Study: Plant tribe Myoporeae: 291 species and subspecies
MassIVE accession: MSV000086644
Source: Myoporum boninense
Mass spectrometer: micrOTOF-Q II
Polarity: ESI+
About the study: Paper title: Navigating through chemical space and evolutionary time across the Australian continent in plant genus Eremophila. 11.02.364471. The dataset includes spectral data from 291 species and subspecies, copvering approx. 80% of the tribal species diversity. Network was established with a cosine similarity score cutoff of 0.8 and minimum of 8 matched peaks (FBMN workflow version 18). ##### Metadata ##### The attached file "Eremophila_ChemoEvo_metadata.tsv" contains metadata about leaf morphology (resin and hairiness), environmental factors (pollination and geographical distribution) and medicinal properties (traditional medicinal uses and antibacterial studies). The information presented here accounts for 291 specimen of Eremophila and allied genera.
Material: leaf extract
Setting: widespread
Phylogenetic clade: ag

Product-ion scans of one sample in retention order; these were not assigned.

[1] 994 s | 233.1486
79.053 / 6, 81.033 / 8, 81.070 / 12, 91.054 / 6, 95.013 / 100, 96.016 / 9, 97.032 / 4, 107.083 / 6, 109.063 / 17, 117.069 / 6, 130.075 / 5, 131.084 / 9, 142.075 / 5, 145.061 / 5, 145.098 / 10, 157.099 / 5, 161.093 / 5, 177.090 / 34

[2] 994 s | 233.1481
79.053 / 6, 81.069 / 11, 91.053 / 7, 95.012 / 100, 95.049 / 7, 95.084 / 3, 96.017 / 6, 97.027 / 4, 105.068 / 4, 107.084 / 4, 109.065 / 17, 131.085 / 8, 145.101 / 5, 157.098 / 4, 161.093 / 4, 173.104 / 4, 177.092 / 19, 178.093 / 3

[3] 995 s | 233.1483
79.055 / 4, 81.030 / 5, 81.071 / 12, 91.055 / 5, 93.070 / 6, 95.013 / 100, 95.050 / 5, 96.013 / 5, 97.029 / 5, 105.071 / 7, 107.048 / 5, 109.065 / 19, 131.085 / 5, 142.080 / 4, 145.101 / 5, 149.098 / 5, 159.116 / 4, 177.091 / 23

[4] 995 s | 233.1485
81.069 / 11, 91.054 / 3, 93.068 / 6, 95.013 / 100, 96.018 / 4, 97.031 / 5, 105.070 / 6, 107.085 / 5, 109.065 / 25, 129.072 / 4, 131.086 / 7, 144.094 / 3, 145.099 / 7, 157.099 / 5, 159.079 / 3, 159.108 / 3, 173.095 / 4, 177.091 / 24

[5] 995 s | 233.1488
67.055 / 4, 79.057 / 4, 81.070 / 12, 91.055 / 6, 93.073 / 3, 95.013 / 100, 96.015 / 4, 97.027 / 3, 105.070 / 6, 109.064 / 30, 115.052 / 3, 119.083 / 5, 131.084 / 5, 145.102 / 14, 157.103 / 7, 159.078 / 4, 173.094 / 5, 177.092 / 24

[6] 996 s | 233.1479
79.054 / 6, 81.069 / 13, 91.055 / 6, 93.069 / 5, 95.013 / 100, 95.046 / 7, 96.016 / 10, 105.069 / 8, 109.064 / 26, 115.053 / 3, 117.068 / 4, 119.084 / 3, 131.087 / 6, 145.099 / 9, 155.083 / 4, 157.098 / 5, 173.098 / 4, 177.091 / 26

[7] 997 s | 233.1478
79.053 / 6, 81.034 / 6, 81.071 / 7, 91.056 / 4, 93.068 / 4, 95.013 / 100, 96.016 / 5, 97.027 / 6, 105.071 / 6, 107.083 / 5, 109.065 / 22, 117.069 / 5, 131.086 / 6, 145.100 / 7, 147.110 / 3, 157.098 / 4, 173.097 / 4, 177.092 / 20

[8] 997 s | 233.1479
79.055 / 5, 81.070 / 10, 91.055 / 5, 95.013 / 100, 95.048 / 8, 96.015 / 6, 97.026 / 6, 107.085 / 6, 109.064 / 26, 115.051 / 4, 121.100 / 4, 131.085 / 5, 145.073 / 4, 145.101 / 8, 149.097 / 4, 157.098 / 5, 177.091 / 25, 178.102 / 4

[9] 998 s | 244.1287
97.101 / 4, 105.053 / 6, 106.063 / 5, 107.083 / 9, 108.079 / 15, 120.080 / 8, 131.085 / 15, 133.089 / 16, 146.091 / 5, 148.037 / 6, 148.112 / 100, 149.114 / 8, 166.122 / 29, 194.128 / 4

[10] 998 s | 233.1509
79.054 / 5, 81.069 / 13, 91.057 / 4, 95.013 / 100, 97.026 / 6, 105.069 / 6, 107.085 / 6, 109.065 / 22, 117.073 / 5, 119.087 / 3, 121.102 / 5, 129.067 / 5, 131.085 / 5, 135.087 / 5, 142.076 / 5, 145.101 / 5, 173.098 / 5, 177.089 / 27

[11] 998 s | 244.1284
79.048 / 5, 91.056 / 7, 93.060 / 5, 105.060 / 3, 106.079 / 4, 107.086 / 6, 108.086 / 8, 120.082 / 7, 121.101 / 9, 131.084 / 19, 133.087 / 17, 134.118 / 4, 148.112 / 100, 149.116 / 4, 166.123 / 31, 174.089 / 4, 194.146 / 5, 201.081 / 5

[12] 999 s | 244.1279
85.065 / 3, 91.056 / 3, 105.065 / 5, 106.063 / 9, 107.080 / 3, 108.083 / 14, 120.084 / 5, 121.101 / 15, 131.084 / 23, 132.085 / 6, 133.057 / 3, 133.089 / 18, 146.092 / 9, 148.113 / 100, 149.119 / 11, 166.122 / 24, 216.137 / 3, 244.129 / 17

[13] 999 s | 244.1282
81.070 / 4, 91.056 / 8, 93.068 / 4, 94.071 / 5, 106.063 / 10, 107.083 / 11, 108.080 / 14, 120.079 / 6, 121.100 / 16, 129.070 / 5, 131.085 / 10, 132.091 / 5, 133.090 / 13, 146.096 / 7, 148.112 / 100, 149.115 / 14, 166.122 / 33, 167.129 / 4

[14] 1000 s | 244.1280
91.053 / 8, 93.065 / 4, 106.063 / 7, 106.097 / 4, 107.082 / 9, 108.081 / 14, 120.082 / 4, 121.100 / 10, 122.105 / 4, 131.084 / 14, 133.088 / 8, 146.097 / 5, 148.111 / 100, 149.113 / 9, 166.121 / 21, 167.126 / 8, 201.075 / 4, 244.131 / 17

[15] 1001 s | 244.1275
79.053 / 3, 91.055 / 6, 93.069 / 3, 105.069 / 4, 106.067 / 6, 107.085 / 7, 108.081 / 15, 120.078 / 4, 121.100 / 9, 123.066 / 3, 131.086 / 17, 133.089 / 12, 146.097 / 5, 148.112 / 100, 149.117 / 7, 151.064 / 3, 166.121 / 29, 167.120 / 4

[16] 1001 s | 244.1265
79.053 / 5, 91.052 / 8, 93.106 / 4, 105.059 / 3, 106.064 / 9, 107.086 / 6, 108.080 / 11, 119.069 / 3, 120.080 / 4, 121.103 / 16, 123.095 / 3, 131.087 / 7, 133.086 / 17, 146.096 / 10, 148.110 / 100, 149.112 / 10, 166.127 / 19, 167.117 / 4

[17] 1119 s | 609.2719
591.273 / 6, 609.271 / 100

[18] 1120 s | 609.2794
301.304 / 4, 609.271 / 100

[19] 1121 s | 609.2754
608.283 / 4, 609.266 / 100, 609.517 / 4

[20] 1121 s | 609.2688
365.113 / 4, 411.361 / 4, 609.271 / 100

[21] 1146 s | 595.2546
125.960 / 3, 535.226 / 3, 593.464 / 4, 595.251 / 100

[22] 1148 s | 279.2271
67.054 / 76, 68.058 / 5, 69.071 / 11, 79.054 / 16, 81.070 / 100, 82.073 / 13, 83.084 / 9, 95.085 / 99, 105.069 / 7, 107.084 / 11, 109.101 / 66, 121.104 / 8, 123.114 / 35, 131.080 / 5, 137.131 / 7, 147.122 / 6, 148.086 / 6, 163.159 / 8

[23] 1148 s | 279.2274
67.054 / 51, 68.056 / 6, 69.071 / 8, 79.052 / 10, 80.059 / 5, 81.069 / 100, 83.085 / 9, 93.070 / 8, 95.085 / 68, 96.089 / 7, 105.068 / 6, 107.090 / 8, 109.101 / 41, 119.086 / 12, 121.097 / 6, 123.116 / 12, 137.132 / 9, 138.135 / 6

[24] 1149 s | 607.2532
547.238 / 4, 607.254 / 100

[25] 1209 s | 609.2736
531.227 / 1, 550.248 / 1, 559.243 / 1, 577.237 / 1, 591.268 / 5, 592.280 / 2, 609.268 / 100

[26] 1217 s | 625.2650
415.283 / 3, 521.248 / 4, 522.247 / 4, 523.361 / 3, 538.261 / 3, 538.347 / 3, 539.280 / 3, 565.242 / 5, 566.238 / 4, 581.261 / 6, 607.254 / 3, 625.263 / 100

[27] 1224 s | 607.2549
209.139 / 5, 607.254 / 100

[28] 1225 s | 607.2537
279.265 / 5, 547.212 / 4, 607.255 / 100

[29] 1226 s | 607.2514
248.154 / 5, 547.225 / 5, 548.222 / 11, 607.256 / 100

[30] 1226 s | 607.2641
461.446 / 4, 547.224 / 6, 548.242 / 4, 607.256 / 100

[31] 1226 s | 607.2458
547.227 / 5, 607.250 / 100

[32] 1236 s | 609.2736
550.281 / 4, 591.263 / 17, 592.262 / 11, 593.251 / 4, 609.269 / 100

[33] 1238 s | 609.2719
304.131 / 1, 403.139 / 1, 531.240 / 1, 532.234 / 1, 532.305 / 1, 549.264 / 1, 551.266 / 1, 559.240 / 1, 591.259 / 11, 592.263 / 7, 593.252 / 1, 609.271 / 100

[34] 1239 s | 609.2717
531.236 / 1, 532.241 / 1, 559.226 / 1, 591.258 / 10, 592.270 / 3, 593.271 / 1, 609.269 / 100

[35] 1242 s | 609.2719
531.235 / 1, 550.255 / 1, 559.236 / 1, 591.261 / 11, 592.264 / 4, 593.260 / 1, 609.271 / 100

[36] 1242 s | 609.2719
531.236 / 2, 532.238 / 1, 550.251 / 1, 559.234 / 1, 591.259 / 10, 592.263 / 4, 593.267 / 1, 609.271 / 100

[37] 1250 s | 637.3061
393.088 / 7, 411.117 / 4, 449.135 / 5, 525.168 / 12, 525.254 / 6, 581.248 / 100, 582.238 / 29, 582.452 / 7, 637.304 / 79

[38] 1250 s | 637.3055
393.107 / 4, 525.179 / 4, 525.276 / 4, 581.241 / 48, 581.502 / 4, 582.251 / 21, 583.250 / 5, 585.108 / 3, 637.300 / 100

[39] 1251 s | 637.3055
235.189 / 4, 239.188 / 3, 337.075 / 5, 393.076 / 4, 525.191 / 10, 581.243 / 68, 581.441 / 4, 582.249 / 28, 583.245 / 6, 637.308 / 100

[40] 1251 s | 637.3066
365.312 / 4, 393.089 / 3, 440.358 / 3, 470.129 / 4, 525.184 / 14, 564.613 / 4, 581.247 / 92, 581.492 / 6, 582.245 / 30, 583.237 / 5, 583.298 / 4, 624.274 / 4, 637.305 / 100

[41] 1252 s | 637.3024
122.100 / 5, 393.088 / 8, 413.095 / 4, 436.191 / 10, 525.175 / 11, 526.365 / 5, 581.237 / 66, 582.239 / 23, 583.263 / 6, 596.363 / 4, 637.302 / 100

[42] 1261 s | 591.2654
590.721 / 4, 591.261 / 100, 591.524 / 6

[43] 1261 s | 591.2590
314.333 / 4, 591.257 / 100

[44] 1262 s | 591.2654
261.179 / 4, 313.318 / 4, 591.259 / 100

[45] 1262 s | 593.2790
590.796 / 10, 591.265 / 100, 591.339 / 27

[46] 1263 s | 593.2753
533.400 / 2, 591.258 / 16, 593.274 / 100

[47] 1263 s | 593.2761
533.257 / 2, 533.321 / 2, 534.235 / 2, 591.256 / 10, 593.275 / 100

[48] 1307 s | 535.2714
266.140 / 6, 451.744 / 5, 535.264 / 100

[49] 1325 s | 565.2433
97.101 / 6, 151.151 / 5, 387.188 / 6, 503.242 / 8, 507.289 / 5, 521.261 / 6, 565.245 / 100

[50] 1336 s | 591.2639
313.269 / 6, 533.457 / 5, 591.261 / 100

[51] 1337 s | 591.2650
153.022 / 5, 591.258 / 100

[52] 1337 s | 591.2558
85.105 / 5, 591.261 / 100

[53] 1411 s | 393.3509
69.069 / 4, 71.086 / 2, 83.085 / 14, 123.113 / 2, 149.018 / 3, 185.128 / 3, 292.260 / 2, 302.185 / 2, 376.257 / 100, 377.258 / 32, 378.283 / 3

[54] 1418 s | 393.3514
69.070 / 4, 69.090 / 2, 81.071 / 3, 83.086 / 11, 83.117 / 3, 95.087 / 3, 97.102 / 3, 149.019 / 3, 293.180 / 3, 302.181 / 3, 320.808 / 3, 376.258 / 100, 377.267 / 18, 378.263 / 6

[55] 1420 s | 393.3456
81.070 / 4, 83.084 / 15, 84.088 / 3, 97.106 / 5, 292.194 / 4, 293.183 / 4, 351.299 / 4, 376.259 / 100, 377.264 / 37

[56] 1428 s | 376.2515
209.124 / 47, 292.214 / 57, 293.199 / 39, 302.187 / 100

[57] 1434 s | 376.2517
208.151 / 23, 209.133 / 22, 275.173 / 40, 292.201 / 52, 293.190 / 43, 294.196 / 33, 302.185 / 100, 358.229 / 23, 359.262 / 24

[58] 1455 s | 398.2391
58.038 / 5, 398.240 / 100

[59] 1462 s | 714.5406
245.227 / 4, 262.251 / 43, 263.250 / 18, 272.258 / 6, 280.268 / 5, 324.340 / 4, 504.475 / 7, 504.537 / 5, 505.466 / 5, 505.532 / 4, 516.475 / 36, 517.491 / 15, 518.496 / 7, 534.485 / 100, 535.493 / 38, 696.546 / 69, 697.542 / 27, 698.551 / 7

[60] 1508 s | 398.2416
398.241 / 100

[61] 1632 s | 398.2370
398.242 / 100
